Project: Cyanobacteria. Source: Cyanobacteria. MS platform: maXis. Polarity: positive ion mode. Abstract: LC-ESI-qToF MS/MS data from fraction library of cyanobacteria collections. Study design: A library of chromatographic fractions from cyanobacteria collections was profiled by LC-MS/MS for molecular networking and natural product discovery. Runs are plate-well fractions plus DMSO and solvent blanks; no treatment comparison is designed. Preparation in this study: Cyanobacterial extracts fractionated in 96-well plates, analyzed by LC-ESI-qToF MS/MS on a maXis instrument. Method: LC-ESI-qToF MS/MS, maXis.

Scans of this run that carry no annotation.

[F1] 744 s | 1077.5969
<peaks>
* 226.952 <0.036>
* 285.131 <0.032>
* 311.246 <0.033>
* 362.917 <0.034>
* 383.118 <0.029>
* 420.262 <0.026>
* 430.185 <0.026>
* 430.908 <0.048>
* 478.245 <0.026>
* 494.563 <0.041>
* 495.568 <0.040>
* 587.570 <0.025>
* 624.387 <0.028>
* 685.384 <0.115>
* 699.377 <0.034>
* 746.103 <0.029>
* 764.623 <0.027>
* 781.544 <0.032>
* 850.348 <0.034>
* 853.630 <0.026>
* 883.932 <0.026>
* 895.633 <0.026>
* 919.349 <0.026>
* 940.261 <0.027>
* 941.616 <1.000>
* 942.622 <0.616>
* 943.626 <0.165>
* 944.626 <0.047>
* 963.580 <0.061>
* 963.636 <0.033>
* 1006.684 <0.029>
* 1013.686 <0.042>
* 1073.809 <0.036>
* 1073.884 <0.031>
* 1074.901 <0.032>
* 1075.584 <0.044>
</peaks>

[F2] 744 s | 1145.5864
<peaks>
* 401.948 <0.079>
* 447.271 <0.063>
* 533.091 <0.069>
* 554.545 <0.060>
* 561.215 <0.060>
* 570.384 <0.066>
* 618.231 <0.066>
* 659.361 <0.066>
* 685.385 <0.076>
* 699.353 <0.176>
* 726.345 <0.066>
* 726.386 <0.066>
* 729.432 <0.065>
* 748.992 <0.074>
* 790.309 <0.095>
* 811.471 <0.073>
* 823.388 <0.068>
* 941.619 <1.000>
* 942.617 <0.450>
* 943.630 <0.192>
* 945.467 <0.063>
* 945.639 <0.082>
* 963.584 <0.095>
* 964.598 <0.100>
* 964.699 <0.118>
* 965.607 <0.061>
* 1009.595 <0.077>
* 1053.576 <0.077>
* 1099.591 <0.139>
* 1100.583 <0.218>
* 1101.587 <0.171>
* 1102.559 <0.065>
* 1141.812 <0.081>
* 1142.809 <0.097>
* 1142.871 <0.069>
* 1143.147 <0.068>
</peaks>

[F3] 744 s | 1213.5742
<peaks>
* 219.140 <0.065>
* 362.914 <0.068>
* 427.757 <0.063>
* 473.417 <0.075>
* 510.363 <0.075>
* 566.910 <0.079>
* 634.894 <0.070>
* 642.483 <0.082>
* 699.357 <0.061>
* 704.854 <0.086>
* 714.785 <0.070>
* 747.337 <0.072>
* 811.478 <0.063>
* 828.404 <0.065>
* 871.844 <0.065>
* 897.587 <0.066>
* 901.491 <0.068>
* 923.149 <0.065>
* 941.618 <1.000>
* 942.629 <0.421>
* 943.621 <0.212>
* 944.624 <0.117>
* 963.620 <0.117>
* 964.620 <0.173>
* 978.520 <0.063>
* 1053.582 <0.063>
* 1055.646 <0.075>
* 1081.826 <0.063>
* 1121.578 <0.068>
* 1163.205 <0.068>
* 1167.575 <0.184>
* 1168.564 <0.091>
* 1169.547 <0.063>
* 1170.574 <0.070>
* 1176.314 <0.065>
* 1209.772 <0.093>
</peaks>

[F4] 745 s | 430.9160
<peaks>
* 142.050 <0.058>
* 144.990 <0.044>
* 156.942 <0.045>
* 158.964 <0.123>
* 165.093 <0.050>
* 167.094 <0.050>
* 181.982 <0.048>
* 226.034 <0.064>
* 226.950 <1.000>
* 227.070 <0.043>
* 227.954 <0.112>
* 249.917 <0.047>
* 294.938 <0.072>
* 312.297 <0.043>
* 362.084 <0.042>
* 362.941 <0.038>
* 415.245 <0.031>
* 428.230 <0.116>
* 428.308 <0.042>
* 428.364 <0.040>
* 429.165 <0.117>
* 429.259 <0.064>
* 429.321 <0.112>
* 429.380 <0.029>
</peaks>

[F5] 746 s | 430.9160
<peaks>
* 115.145 <0.078>
* 129.055 <0.065>
* 158.967 <0.170>
* 166.087 <0.077>
* 226.951 <1.000>
* 227.952 <0.077>
* 228.963 <0.080>
* 249.138 <0.103>
* 252.867 <0.084>
* 294.937 <0.078>
* 295.086 <0.092>
* 361.198 <0.080>
* 362.926 <0.095>
* 363.929 <0.054>
* 428.313 <0.069>
* 429.175 <0.095>
* 429.271 <0.058>
* 429.318 <0.146>
* 429.376 <0.065>
</peaks>

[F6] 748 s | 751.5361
<peaks>
* 123.083 <0.080>
* 226.949 <0.108>
* 247.244 <0.071>
* 265.285 <0.062>
* 285.240 <0.062>
* 286.244 <0.074>
* 399.247 <0.067>
* 420.776 <0.069>
* 453.292 <0.069>
* 469.276 <0.135>
* 469.306 <0.099>
* 472.274 <0.071>
* 486.320 <0.089>
* 488.051 <0.084>
* 494.556 <0.192>
* 497.297 <0.069>
* 523.327 <0.099>
* 524.318 <0.092>
* 532.327 <0.067>
* 535.353 <0.066>
* 552.385 <0.085>
* 598.468 <0.064>
* 616.538 <0.085>
* 682.810 <0.066>
* 684.600 <0.067>
* 706.465 <0.069>
* 709.376 <0.171>
* 710.374 <0.138>
* 711.359 <0.071>
* 714.486 <0.066>
* 747.543 <0.067>
* 747.844 <0.271>
* 747.893 <0.095>
* 748.847 <0.084>
* 749.506 <0.143>
* 751.531 <1.000>
</peaks>

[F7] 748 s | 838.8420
<peaks>
* 69.924 <0.088>
* 158.963 <0.261>
* 211.208 <0.107>
* 217.099 <0.088>
* 226.949 <1.000>
* 227.958 <0.095>
* 228.959 <0.084>
* 264.123 <0.082>
* 270.985 <0.084>
* 294.939 <0.109>
* 320.185 <0.105>
* 329.164 <0.103>
* 362.926 <0.152>
* 371.168 <0.078>
* 430.909 <0.209>
* 482.532 <0.090>
* 487.234 <0.074>
* 498.895 <0.135>
* 566.886 <0.442>
* 579.315 <0.086>
* 583.242 <0.110>
* 584.308 <0.078>
* 600.486 <0.074>
* 632.463 <0.116>
* 634.875 <0.183>
* 699.511 <0.082>
* 701.438 <0.076>
* 702.118 <0.078>
* 702.605 <0.112>
* 702.861 <0.179>
* 703.633 <0.107>
* 703.855 <0.116>
* 767.982 <0.091>
* 770.861 <0.221>
* 771.538 <0.078>
* 835.444 <0.086>
</peaks>

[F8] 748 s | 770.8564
<peaks>
* 108.080 <0.084>
* 109.085 <0.080>
* 123.116 <0.106>
* 158.964 <0.245>
* 159.966 <0.084>
* 226.950 <1.000>
* 227.181 <0.086>
* 277.179 <0.090>
* 294.932 <0.133>
* 296.986 <0.090>
* 303.147 <0.082>
* 362.922 <0.225>
* 378.875 <0.096>
* 403.241 <0.102>
* 408.364 <0.088>
* 416.350 <0.082>
* 430.914 <0.199>
* 434.318 <0.080>
* 470.373 <0.086>
* 479.115 <0.080>
* 498.900 <0.141>
* 500.297 <0.082>
* 502.083 <0.078>
* 509.468 <0.082>
* 566.894 <0.261>
* 614.277 <0.100>
* 633.554 <0.092>
* 634.777 <0.080>
* 634.867 <0.125>
* 636.890 <0.100>
* 700.896 <0.084>
* 702.591 <0.100>
* 702.850 <0.145>
* 766.529 <0.088>
* 768.520 <0.098>
* 768.821 <0.096>
</peaks>

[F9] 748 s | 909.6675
<peaks>
* 157.094 <0.088>
* 158.963 <0.158>
* 201.161 <0.078>
* 211.205 <0.070>
* 226.950 <0.411>
* 227.954 <0.072>
* 294.933 <0.075>
* 311.306 <0.081>
* 313.275 <0.081>
* 352.887 <0.067>
* 362.926 <0.159>
* 413.035 <0.083>
* 430.913 <0.127>
* 431.907 <0.073>
* 494.569 <0.143>
* 498.922 <0.075>
* 501.236 <0.081>
* 566.884 <0.166>
* 583.884 <0.075>
* 619.383 <0.080>
* 621.410 <0.068>
* 627.228 <0.067>
* 634.870 <0.163>
* 644.433 <0.073>
* 653.419 <0.124>
* 655.425 <0.093>
* 702.858 <0.154>
* 707.500 <0.102>
* 775.030 <0.078>
* 839.485 <0.137>
* 840.481 <0.133>
* 841.488 <0.094>
* 904.390 <0.076>
* 906.807 <0.111>
* 907.491 <0.068>
* 909.663 <1.000>
</peaks>

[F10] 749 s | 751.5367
<peaks>
* 91.044 <0.096>
* 107.083 <0.070>
* 123.116 <0.080>
* 141.122 <0.072>
* 226.951 <0.160>
* 265.143 <0.080>
* 316.195 <0.082>
* 339.277 <0.084>
* 340.302 <0.072>
* 362.921 <0.068>
* 365.253 <0.075>
* 373.172 <0.070>
* 386.248 <0.078>
* 389.317 <0.084>
* 394.334 <0.136>
* 434.368 <0.084>
* 469.275 <0.152>
* 494.572 <0.125>
* 495.278 <0.070>
* 498.958 <0.082>
* 511.402 <0.072>
* 523.319 <0.285>
* 524.277 <0.075>
* 524.322 <0.099>
* 669.367 <0.094>
* 709.381 <0.131>
* 710.396 <0.080>
* 711.393 <0.148>
* 716.882 <0.087>
* 730.470 <0.089>
* 747.847 <0.162>
* 747.925 <0.077>
* 748.858 <0.266>
* 749.508 <0.126>
* 749.967 <0.085>
* 751.530 <1.000>
</peaks>

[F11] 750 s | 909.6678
<peaks>
* 129.989 <0.079>
* 226.951 <0.668>
* 227.962 <0.082>
* 228.958 <0.103>
* 244.940 <0.088>
* 249.153 <0.079>
* 259.211 <0.088>
* 294.941 <0.126>
* 362.926 <0.278>
* 364.926 <0.099>
* 393.135 <0.084>
* 430.913 <0.150>
* 438.188 <0.079>
* 439.149 <0.079>
* 459.316 <0.077>
* 477.157 <0.106>
* 494.559 <0.117>
* 498.900 <0.117>
* 541.921 <0.079>
* 557.877 <0.103>
* 569.220 <0.081>
* 569.628 <0.093>
* 584.275 <0.097>
* 634.875 <0.196>
* 653.425 <0.117>
* 702.861 <0.179>
* 707.498 <0.088>
* 708.522 <0.082>
* 724.603 <0.082>
* 770.852 <0.128>
* 779.550 <0.132>
* 838.855 <0.134>
* 839.494 <0.172>
* 840.512 <0.093>
* 906.822 <0.139>
* 909.660 <1.000>
</peaks>

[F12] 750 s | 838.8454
<peaks>
* 158.964 <0.140>
* 172.007 <0.075>
* 176.121 <0.089>
* 226.950 <1.000>
* 228.948 <0.157>
* 235.026 <0.091>
* 284.251 <0.077>
* 288.985 <0.081>
* 294.934 <0.209>
* 301.199 <0.073>
* 362.930 <0.343>
* 394.335 <0.108>
* 430.917 <0.329>
* 431.902 <0.081>
* 461.293 <0.093>
* 467.542 <0.085>
* 498.897 <0.138>
* 510.831 <0.094>
* 566.885 <0.707>
* 571.026 <0.089>
* 626.835 <0.093>
* 632.433 <0.087>
* 634.417 <0.085>
* 634.864 <0.219>
* 651.422 <0.071>
* 700.902 <0.081>
* 702.862 <0.337>
* 703.855 <0.075>
* 704.637 <0.096>
* 714.524 <0.085>
* 757.025 <0.081>
* 760.594 <0.081>
* 764.512 <0.106>
* 835.497 <0.089>
* 835.567 <0.073>
* 836.652 <0.075>
</peaks>

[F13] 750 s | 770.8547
<peaks>
* 119.087 <0.104>
* 146.114 <0.099>
* 158.963 <0.331>
* 158.993 <0.095>
* 184.896 <0.097>
* 202.066 <0.108>
* 208.013 <0.088>
* 226.951 <1.000>
* 235.193 <0.084>
* 247.266 <0.106>
* 252.871 <0.079>
* 339.301 <0.086>
* 362.927 <0.318>
* 411.161 <0.079>
* 421.352 <0.093>
* 430.910 <0.287>
* 431.941 <0.099>
* 432.909 <0.128>
* 496.574 <0.095>
* 498.904 <0.360>
* 499.899 <0.130>
* 529.297 <0.077>
* 540.518 <0.082>
* 566.891 <0.137>
* 567.880 <0.086>
* 568.890 <0.181>
* 632.539 <0.079>
* 634.867 <0.137>
* 635.886 <0.079>
* 636.544 <0.079>
* 702.588 <0.148>
* 702.872 <0.095>
* 706.603 <0.084>
* 707.583 <0.093>
* 732.391 <0.119>
* 768.755 <0.086>
</peaks>

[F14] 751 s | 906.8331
<peaks>
* 226.953 <1.000>
* 288.994 <0.088>
* 294.945 <0.088>
* 329.253 <0.097>
* 345.937 <0.088>
* 362.928 <0.448>
* 395.192 <0.088>
* 430.919 <0.122>
* 447.345 <0.090>
* 478.321 <0.105>
* 498.905 <0.172>
* 505.258 <0.097>
* 521.250 <0.101>
* 566.321 <0.088>
* 566.887 <0.156>
* 595.351 <0.086>
* 606.332 <0.109>
* 623.337 <0.095>
* 629.233 <0.086>
* 633.479 <0.095>
* 634.884 <0.254>
* 651.578 <0.088>
* 653.302 <0.099>
* 653.418 <0.111>
* 661.312 <0.107>
* 702.820 <0.099>
* 702.867 <0.141>
* 707.514 <0.141>
* 770.455 <0.109>
* 770.852 <0.128>
* 838.834 <0.168>
* 839.492 <0.143>
* 840.500 <0.090>
* 841.500 <0.116>
* 903.578 <0.118>
* 904.696 <0.134>
</peaks>
